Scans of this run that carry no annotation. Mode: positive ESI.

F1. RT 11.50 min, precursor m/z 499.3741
- VERY STRONG [over 70%]: 178.0502; 239.0896; 441.3815
- STRONG [30 to 70%]: 213.1122; 241.1069; 297.2491; 353.2364; 423.3657; 441.2086; 481.3459

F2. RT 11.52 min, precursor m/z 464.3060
- VERY STRONG [over 70%]: 464.3053
- WEAK [up to 10%]: 141.0552; 142.0562; 272.2010; 273.1939; 351.1800

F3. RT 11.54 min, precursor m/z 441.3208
- VERY STRONG [over 70%]: 181.0486
- STRONG [30 to 70%]: 255.1219
- MEDIUM [10 to 30%]: 141.0534; 182.0512; 199.0592; 311.1861
- WEAK [up to 10%]: 109.0648; 256.1273; 271.1877; 423.3575

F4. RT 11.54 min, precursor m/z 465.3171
- VERY STRONG [over 70%]: 463.3021
- STRONG [30 to 70%]: 465.3164

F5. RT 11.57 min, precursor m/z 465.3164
- VERY STRONG [over 70%]: 463.3011
- STRONG [30 to 70%]: 465.3157

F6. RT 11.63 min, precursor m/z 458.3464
- VERY STRONG [over 70%]: 255.1213
- STRONG [30 to 70%]: 181.0486; 199.0586
- MEDIUM [10 to 30%]: 256.1252; 367.2463
- WEAK [up to 10%]: 109.0647; 182.0525; 311.1834; 423.3615; 441.3192

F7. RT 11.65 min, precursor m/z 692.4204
- VERY STRONG [over 70%]: 692.4232
- WEAK [up to 10%]: 690.4131

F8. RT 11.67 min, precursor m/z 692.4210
- VERY STRONG [over 70%]: 692.4199
- WEAK [up to 10%]: 504.2485

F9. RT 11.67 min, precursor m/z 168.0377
- VERY STRONG [over 70%]: 151.0106
- STRONG [30 to 70%]: 168.0381
- MEDIUM [10 to 30%]: 109.0016; 125.0835; 150.0653
- WEAK [up to 10%]: 78.9703; 109.0608; 109.0756; 126.0663; 150.0894

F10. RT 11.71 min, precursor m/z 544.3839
- VERY STRONG [over 70%]: 183.0637; 243.0845
- MEDIUM [10 to 30%]: 165.0540; 244.0882; 264.1219; 265.1287; 355.2085; 467.3338
- WEAK [up to 10%]: 184.0665; 281.1357

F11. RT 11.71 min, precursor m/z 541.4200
- VERY STRONG [over 70%]: 264.1217; 338.1945
- STRONG [30 to 70%]: 183.0639; 243.0852; 262.1041; 282.1326; 394.2585
- MEDIUM [10 to 30%]: 265.1244; 336.1780; 339.1967

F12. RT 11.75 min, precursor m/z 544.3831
- VERY STRONG [over 70%]: 183.0645; 243.0846
- MEDIUM [10 to 30%]: 165.0532; 184.0677; 225.0762; 264.1216; 265.1265; 281.1359; 355.2093; 467.3371

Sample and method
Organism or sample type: Euphorbia segetalis
Mass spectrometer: Maxis II q-TOF
Preparation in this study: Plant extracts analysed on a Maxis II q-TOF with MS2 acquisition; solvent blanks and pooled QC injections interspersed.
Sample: material: stem
Dataset: Various plant parts
Repository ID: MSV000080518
